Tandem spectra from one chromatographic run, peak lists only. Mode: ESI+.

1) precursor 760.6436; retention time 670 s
BEGIN PEAKS
1) 101.044 (363)
2) 196.076 (2035)
3) 349.189 (206)
4) 377.225 (314)
5) 428.365 (283)
6) 504.394 (205)
7) 719.584 (201)
8) 757.590 (673)
9) 758.601 (760)
10) 760.645 (9999)
END PEAKS

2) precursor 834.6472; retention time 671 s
BEGIN PEAKS
1) 831.639 (63)
2) 834.647 (9999)
END PEAKS

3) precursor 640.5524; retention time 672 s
BEGIN PEAKS
1) 85.000 (1422)
2) 95.058 (406)
3) 177.142 (448)
4) 195.155 (672)
5) 285.267 (464)
6) 297.195 (1853)
7) 298.196 (436)
8) 310.298 (601)
9) 638.535 (1892)
10) 640.553 (9999)
END PEAKS

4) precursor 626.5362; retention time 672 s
BEGIN PEAKS
1) 84.999 (1672)
2) 97.038 (284)
3) 99.017 (481)
4) 297.194 (544)
5) 311.216 (1143)
6) 370.292 (314)
7) 623.032 (1819)
8) 624.031 (704)
9) 624.516 (790)
10) 626.535 (9999)
END PEAKS

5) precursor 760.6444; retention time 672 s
BEGIN PEAKS
1) 101.045 (207)
2) 196.076 (2915)
3) 197.082 (235)
4) 377.222 (115)
5) 428.370 (170)
6) 504.392 (102)
7) 719.580 (221)
8) 757.607 (638)
9) 758.591 (478)
10) 760.645 (9999)
END PEAKS

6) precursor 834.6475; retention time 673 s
BEGIN PEAKS
1) 830.607 (55)
2) 831.592 (107)
3) 831.644 (116)
4) 832.598 (59)
5) 832.662 (108)
6) 834.648 (9999)
END PEAKS

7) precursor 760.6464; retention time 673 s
BEGIN PEAKS
1) 101.044 (256)
2) 196.076 (2116)
3) 197.079 (259)
4) 371.253 (144)
5) 377.220 (173)
6) 504.392 (161)
7) 719.586 (218)
8) 757.601 (415)
9) 758.606 (455)
10) 760.644 (9999)
END PEAKS

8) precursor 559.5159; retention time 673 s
BEGIN PEAKS
1) 123.018 (109)
2) 181.063 (146)
3) 185.113 (100)
4) 302.281 (136)
5) 307.191 (166)
6) 539.437 (182)
7) 557.344 (98)
8) 557.459 (517)
9) 557.529 (115)
10) 559.517 (9999)
END PEAKS

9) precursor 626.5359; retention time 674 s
BEGIN PEAKS
1) 84.999 (1299)
2) 99.016 (784)
3) 311.210 (1106)
4) 312.213 (345)
5) 565.460 (650)
6) 566.461 (382)
7) 623.032 (2342)
8) 624.034 (419)
9) 624.510 (456)
10) 626.535 (9999)
END PEAKS

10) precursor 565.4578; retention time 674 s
BEGIN PEAKS
1) 107.057 (161)
2) 121.075 (146)
3) 149.109 (158)
4) 264.253 (424)
5) 282.266 (293)
6) 283.270 (146)
7) 309.209 (478)
8) 563.376 (191)
9) 563.434 (165)
10) 565.458 (9999)
END PEAKS

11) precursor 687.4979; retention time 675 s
BEGIN PEAKS
1) 97.073 (108)
2) 253.094 (102)
3) 279.108 (9999)
4) 280.112 (1401)
5) 281.113 (274)
6) 350.316 (124)
7) 684.601 (196)
8) 685.437 (3195)
9) 685.521 (242)
10) 687.496 (9057)
END PEAKS

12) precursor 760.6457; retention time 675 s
BEGIN PEAKS
1) 101.043 (223)
2) 149.107 (150)
3) 196.077 (1997)
4) 197.079 (203)
5) 255.196 (151)
6) 504.405 (199)
7) 719.578 (217)
8) 757.597 (484)
9) 758.602 (311)
10) 760.646 (9999)
END PEAKS

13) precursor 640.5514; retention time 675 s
BEGIN PEAKS
1) 84.999 (1592)
2) 144.078 (300)
3) 175.128 (258)
4) 177.144 (273)
5) 195.158 (457)
6) 297.196 (2330)
7) 298.198 (353)
8) 637.515 (327)
9) 638.538 (1782)
10) 640.551 (9999)
END PEAKS

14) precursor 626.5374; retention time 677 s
BEGIN PEAKS
1) 85.000 (1449)
2) 99.016 (1070)
3) 257.232 (616)
4) 311.214 (1190)
5) 541.005 (558)
6) 565.458 (1478)
7) 566.468 (1409)
8) 623.035 (1492)
9) 624.034 (809)
10) 626.536 (9999)
END PEAKS

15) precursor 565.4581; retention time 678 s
BEGIN PEAKS
1) 121.077 (189)
2) 147.094 (149)
3) 149.110 (159)
4) 161.111 (138)
5) 252.256 (173)
6) 264.256 (1660)
7) 265.257 (321)
8) 282.269 (289)
9) 309.209 (255)
10) 565.458 (9999)
END PEAKS

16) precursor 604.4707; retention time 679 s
BEGIN PEAKS
1) 123.017 (406)
2) 159.096 (497)
3) 196.076 (9999)
4) 197.080 (741)
5) 201.145 (438)
6) 222.092 (962)
7) 601.508 (1219)
8) 602.507 (434)
9) 602.566 (397)
10) 604.470 (7167)
END PEAKS

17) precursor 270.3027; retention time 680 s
BEGIN PEAKS
1) 102.095 (214)
2) 145.079 (243)
3) 148.071 (229)
4) 186.204 (3318)
5) 187.203 (631)
6) 226.238 (1667)
7) 227.240 (371)
8) 256.253 (186)
9) 268.249 (304)
10) 270.302 (9999)
END PEAKS

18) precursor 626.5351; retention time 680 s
BEGIN PEAKS
1) 84.999 (1258)
2) 99.017 (840)
3) 209.177 (332)
4) 311.212 (1066)
5) 370.289 (362)
6) 565.460 (323)
7) 606.625 (345)
8) 623.032 (2243)
9) 624.524 (745)
10) 626.535 (9999)
END PEAKS

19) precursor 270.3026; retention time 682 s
BEGIN PEAKS
1) 102.101 (403)
2) 149.107 (164)
3) 159.095 (169)
4) 184.186 (284)
5) 186.203 (3452)
6) 187.205 (258)
7) 226.237 (894)
8) 230.124 (230)
9) 268.249 (202)
10) 270.304 (9999)
END PEAKS

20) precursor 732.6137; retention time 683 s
BEGIN PEAKS
1) 196.077 (1930)
2) 197.079 (448)
3) 349.190 (1165)
4) 350.194 (176)
5) 428.371 (792)
6) 429.364 (194)
7) 476.361 (308)
8) 729.569 (749)
9) 730.592 (670)
10) 732.614 (9999)
END PEAKS

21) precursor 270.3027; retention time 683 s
BEGIN PEAKS
1) 85.074 (375)
2) 100.087 (208)
3) 102.099 (394)
4) 184.188 (362)
5) 186.203 (2744)
6) 187.203 (631)
7) 226.237 (1124)
8) 227.239 (194)
9) 268.249 (338)
10) 270.303 (9999)
END PEAKS

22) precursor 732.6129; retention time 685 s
BEGIN PEAKS
1) 161.111 (282)
2) 196.076 (2561)
3) 197.079 (342)
4) 349.191 (2444)
5) 350.192 (519)
6) 428.368 (835)
7) 429.376 (303)
8) 729.574 (480)
9) 730.596 (944)
10) 732.613 (9999)
END PEAKS

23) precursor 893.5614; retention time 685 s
BEGIN PEAKS
1) 539.240 (9999)
2) 540.242 (4770)
3) 541.250 (604)
4) 583.230 (167)
5) 614.254 (330)
6) 615.258 (2062)
7) 616.261 (641)
8) 617.260 (228)
9) 891.706 (192)
10) 893.564 (3051)
END PEAKS

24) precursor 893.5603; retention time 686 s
BEGIN PEAKS
1) 538.237 (145)
2) 539.239 (9999)
3) 540.243 (3576)
4) 541.244 (1008)
5) 583.229 (299)
6) 614.247 (376)
7) 615.257 (2259)
8) 616.258 (890)
9) 617.261 (176)
10) 893.559 (2734)
END PEAKS

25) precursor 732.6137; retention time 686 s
BEGIN PEAKS
1) 196.077 (2372)
2) 349.190 (5336)
3) 350.196 (812)
4) 381.346 (318)
5) 383.356 (318)
6) 428.367 (1610)
7) 729.544 (737)
8) 729.598 (718)
9) 730.591 (955)
10) 732.610 (9999)
END PEAKS

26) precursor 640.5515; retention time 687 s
BEGIN PEAKS
1) 85.000 (640)
2) 109.076 (477)
3) 121.075 (396)
4) 144.078 (417)
5) 195.157 (606)
6) 295.179 (431)
7) 297.194 (2081)
8) 298.198 (594)
9) 638.542 (1858)
10) 640.552 (9999)
END PEAKS

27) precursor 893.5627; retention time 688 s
BEGIN PEAKS
1) 539.240 (9999)
2) 540.244 (3960)
3) 541.244 (673)
4) 583.234 (307)
5) 584.231 (219)
6) 614.252 (270)
7) 615.257 (2456)
8) 616.262 (809)
9) 617.264 (211)
10) 893.559 (2944)
END PEAKS

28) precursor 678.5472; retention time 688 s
BEGIN PEAKS
1) 358.301 (1787)
2) 359.306 (584)
3) 422.301 (5170)
4) 423.304 (955)
5) 424.303 (452)
6) 614.548 (2335)
7) 615.553 (1101)
8) 675.534 (255)
9) 676.540 (390)
10) 678.548 (9999)
END PEAKS

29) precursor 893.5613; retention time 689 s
BEGIN PEAKS
1) 539.239 (9999)
2) 540.242 (3613)
3) 541.244 (662)
4) 583.231 (297)
5) 584.231 (152)
6) 614.249 (211)
7) 615.258 (2231)
8) 616.262 (1021)
9) 617.258 (150)
10) 893.560 (2993)
END PEAKS

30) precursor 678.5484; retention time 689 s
BEGIN PEAKS
1) 358.298 (2099)
2) 359.304 (502)
3) 360.314 (201)
4) 422.301 (4565)
5) 423.305 (1361)
6) 424.302 (305)
7) 614.547 (2529)
8) 615.552 (1012)
9) 676.529 (278)
10) 678.549 (9999)
END PEAKS

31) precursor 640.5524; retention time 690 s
BEGIN PEAKS
1) 84.999 (1623)
2) 95.057 (311)
3) 177.147 (406)
4) 195.159 (582)
5) 267.256 (364)
6) 285.269 (318)
7) 297.194 (1512)
8) 298.199 (345)
9) 638.535 (2136)
10) 640.551 (9999)
END PEAKS

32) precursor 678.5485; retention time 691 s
BEGIN PEAKS
1) 358.300 (2245)
2) 359.305 (518)
3) 422.301 (6674)
4) 423.305 (1640)
5) 424.302 (380)
6) 614.548 (2113)
7) 615.552 (1154)
8) 675.522 (487)
9) 676.536 (320)
10) 678.548 (9999)
END PEAKS

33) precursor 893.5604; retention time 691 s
BEGIN PEAKS
1) 538.238 (135)
2) 539.239 (9999)
3) 540.243 (3459)
4) 541.247 (696)
5) 583.230 (294)
6) 614.248 (255)
7) 615.258 (2123)
8) 616.259 (803)
9) 617.264 (150)
10) 893.561 (2722)
END PEAKS

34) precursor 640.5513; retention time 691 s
BEGIN PEAKS
1) 85.001 (635)
2) 109.075 (502)
3) 112.049 (936)
4) 177.144 (566)
5) 195.154 (757)
6) 295.180 (387)
7) 297.196 (2319)
8) 298.198 (457)
9) 638.537 (2029)
10) 640.553 (9999)
END PEAKS

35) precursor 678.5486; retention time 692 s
BEGIN PEAKS
1) 358.300 (1753)
2) 359.302 (751)
3) 422.300 (5751)
4) 423.305 (1869)
5) 424.304 (598)
6) 614.549 (2173)
7) 615.553 (1301)
8) 675.514 (358)
9) 676.549 (365)
10) 678.547 (9999)
END PEAKS

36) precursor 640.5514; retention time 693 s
BEGIN PEAKS
1) 84.999 (1284)
2) 135.094 (410)
3) 144.079 (632)
4) 195.157 (715)
5) 234.095 (477)
6) 295.176 (455)
7) 297.195 (2345)
8) 298.197 (570)
9) 638.530 (2016)
10) 640.551 (9999)
END PEAKS

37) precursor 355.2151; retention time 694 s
BEGIN PEAKS
1) 181.066 (963)
2) 221.105 (700)
3) 235.115 (749)
4) 310.331 (671)
5) 353.123 (700)
6) 353.169 (1555)
7) 355.215 (9999)
END PEAKS

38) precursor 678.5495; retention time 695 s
BEGIN PEAKS
1) 95.059 (408)
2) 220.151 (369)
3) 358.300 (1759)
4) 360.322 (417)
5) 422.301 (4223)
6) 423.301 (1009)
7) 614.547 (1996)
8) 615.550 (1600)
9) 676.568 (506)
10) 678.549 (9999)
END PEAKS

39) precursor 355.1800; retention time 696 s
BEGIN PEAKS
1) 124.061 (472)
2) 187.091 (530)
3) 209.061 (453)
4) 300.311 (1104)
5) 311.338 (542)
6) 353.117 (574)
7) 355.179 (9999)
END PEAKS

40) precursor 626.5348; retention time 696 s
BEGIN PEAKS
1) 85.000 (922)
2) 99.017 (1401)
3) 311.212 (1805)
4) 312.218 (453)
5) 370.291 (394)
6) 606.619 (320)
7) 623.032 (2001)
8) 624.036 (783)
9) 624.518 (844)
10) 626.535 (9999)
END PEAKS

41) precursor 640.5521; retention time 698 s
BEGIN PEAKS
1) 84.998 (745)
2) 144.078 (329)
3) 177.145 (575)
4) 195.154 (632)
5) 295.177 (601)
6) 297.196 (1717)
7) 356.268 (349)
8) 637.536 (329)
9) 638.536 (1341)
10) 640.551 (9999)
END PEAKS

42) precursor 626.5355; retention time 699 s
BEGIN PEAKS
1) 84.999 (478)
2) 99.015 (749)
3) 222.093 (518)
4) 311.211 (959)
5) 370.294 (442)
6) 623.030 (1852)
7) 623.511 (442)
8) 624.031 (767)
9) 624.512 (447)
10) 626.534 (9999)
END PEAKS

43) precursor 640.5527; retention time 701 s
BEGIN PEAKS
1) 85.000 (1599)
2) 99.017 (395)
3) 112.050 (496)
4) 177.143 (446)
5) 195.155 (767)
6) 285.267 (547)
7) 295.176 (424)
8) 297.194 (2629)
9) 638.537 (1880)
10) 640.552 (9999)
END PEAKS

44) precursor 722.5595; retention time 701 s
BEGIN PEAKS
1) 104.080 (1925)
2) 105.082 (455)
3) 132.078 (748)
4) 311.129 (414)
5) 438.294 (730)
6) 590.549 (404)
7) 685.436 (718)
8) 719.540 (2380)
9) 720.559 (1040)
10) 722.562 (9999)
END PEAKS

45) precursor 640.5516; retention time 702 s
BEGIN PEAKS
1) 85.000 (1573)
2) 144.081 (431)
3) 177.145 (800)
4) 195.155 (531)
5) 267.254 (365)
6) 297.195 (2087)
7) 298.199 (365)
8) 637.560 (365)
9) 638.537 (2079)
10) 640.553 (9999)
END PEAKS

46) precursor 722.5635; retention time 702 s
BEGIN PEAKS
1) 104.081 (1665)
2) 132.077 (547)
3) 209.099 (247)
4) 438.301 (936)
5) 658.576 (286)
6) 659.580 (272)
7) 685.436 (964)
8) 719.537 (860)
9) 720.542 (475)
10) 722.562 (9999)
END PEAKS

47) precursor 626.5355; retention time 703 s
BEGIN PEAKS
1) 84.999 (1743)
2) 99.015 (1197)
3) 144.077 (551)
4) 311.214 (1672)
5) 312.217 (445)
6) 623.030 (1478)
7) 623.375 (458)
8) 624.032 (732)
9) 624.552 (480)
10) 626.536 (9999)
END PEAKS

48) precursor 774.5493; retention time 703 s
BEGIN PEAKS
1) 104.080 (2163)
2) 120.940 (1249)
3) 163.988 (2815)
4) 633.523 (2018)
5) 634.527 (1133)
6) 731.501 (3430)
7) 732.507 (1611)
8) 771.601 (1953)
9) 772.574 (9999)
10) 772.641 (2934)
END PEAKS

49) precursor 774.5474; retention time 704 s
BEGIN PEAKS
1) 104.080 (1290)
2) 120.942 (1393)
3) 163.988 (2484)
4) 307.290 (1017)
5) 633.527 (1601)
6) 634.523 (933)
7) 731.499 (4116)
8) 732.507 (1794)
9) 771.602 (1855)
10) 772.575 (9999)
END PEAKS

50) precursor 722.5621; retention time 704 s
BEGIN PEAKS
1) 104.080 (1631)
2) 132.077 (881)
3) 374.295 (283)
4) 438.296 (658)
5) 439.299 (212)
6) 685.434 (726)
7) 719.540 (660)
8) 720.527 (348)
9) 720.596 (243)
10) 722.561 (9999)
END PEAKS

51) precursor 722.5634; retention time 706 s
BEGIN PEAKS
1) 104.079 (1642)
2) 132.077 (952)
3) 163.126 (241)
4) 311.136 (283)
5) 389.193 (299)
6) 438.293 (542)
7) 658.575 (329)
8) 685.435 (711)
9) 719.535 (583)
10) 722.562 (9999)
END PEAKS

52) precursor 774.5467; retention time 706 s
BEGIN PEAKS
1) 104.080 (1102)
2) 120.941 (1271)
3) 132.079 (695)
4) 163.988 (2527)
5) 307.291 (657)
6) 633.528 (1163)
7) 731.502 (3894)
8) 732.504 (1659)
9) 771.598 (1177)
10) 772.573 (9999)
END PEAKS

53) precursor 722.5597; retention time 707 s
BEGIN PEAKS
1) 104.080 (1797)
2) 132.078 (1041)
3) 178.090 (233)
4) 375.301 (285)
5) 438.294 (445)
6) 685.438 (856)
7) 686.449 (318)
8) 719.549 (245)
9) 720.571 (365)
10) 722.559 (9999)
END PEAKS

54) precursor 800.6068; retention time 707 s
BEGIN PEAKS
1) 104.079 (1449)
2) 132.078 (837)
3) 178.087 (392)
4) 184.054 (655)
5) 355.177 (595)
6) 797.534 (1745)
7) 797.645 (669)
8) 798.531 (742)
9) 798.599 (807)
10) 800.604 (9999)
END PEAKS

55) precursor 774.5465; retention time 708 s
BEGIN PEAKS
1) 104.081 (1850)
2) 163.988 (2876)
3) 363.204 (842)
4) 463.216 (1023)
5) 633.521 (1260)
6) 709.561 (1557)
7) 731.502 (3779)
8) 732.507 (1337)
9) 771.598 (1483)
10) 772.570 (9999)
END PEAKS

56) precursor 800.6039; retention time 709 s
BEGIN PEAKS
1) 104.080 (2350)
2) 132.080 (890)
3) 355.180 (958)
4) 796.528 (470)
5) 797.536 (1705)
6) 797.628 (749)
7) 798.536 (517)
8) 798.574 (577)
9) 798.654 (555)
10) 800.607 (9999)
END PEAKS

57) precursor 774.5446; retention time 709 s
BEGIN PEAKS
1) 104.081 (2152)
2) 132.078 (546)
3) 163.988 (2066)
4) 611.542 (559)
5) 633.522 (1372)
6) 709.569 (1124)
7) 731.499 (3674)
8) 732.507 (1432)
9) 771.589 (1354)
10) 772.572 (9999)
END PEAKS

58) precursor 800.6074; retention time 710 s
BEGIN PEAKS
1) 104.081 (1529)
2) 132.078 (1083)
3) 184.053 (446)
4) 355.182 (1034)
5) 797.538 (1664)
6) 797.628 (725)
7) 798.534 (500)
8) 798.590 (746)
9) 798.664 (482)
10) 800.608 (9999)
END PEAKS

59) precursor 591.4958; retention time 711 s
BEGIN PEAKS
1) 187.035 (381)
2) 320.232 (417)
3) 335.245 (8183)
4) 336.251 (2231)
5) 363.280 (392)
6) 588.545 (2165)
7) 589.289 (381)
8) 589.404 (1433)
9) 589.551 (1128)
10) 591.492 (9999)
END PEAKS

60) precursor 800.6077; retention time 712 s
BEGIN PEAKS
1) 104.080 (1813)
2) 132.079 (797)
3) 178.088 (415)
4) 184.057 (234)
5) 355.173 (677)
6) 797.529 (1782)
7) 797.641 (740)
8) 798.575 (675)
9) 798.658 (829)
10) 800.604 (9999)
END PEAKS

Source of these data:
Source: Sarcophyton glaucum
Instrument: maXis
Extract: dichloromethane-methanol (1:1)
Method: C18 reverse phase, ESI positive, maXis
Setting: marine, 5-30 m depth
Material: soft coral, dried
Project: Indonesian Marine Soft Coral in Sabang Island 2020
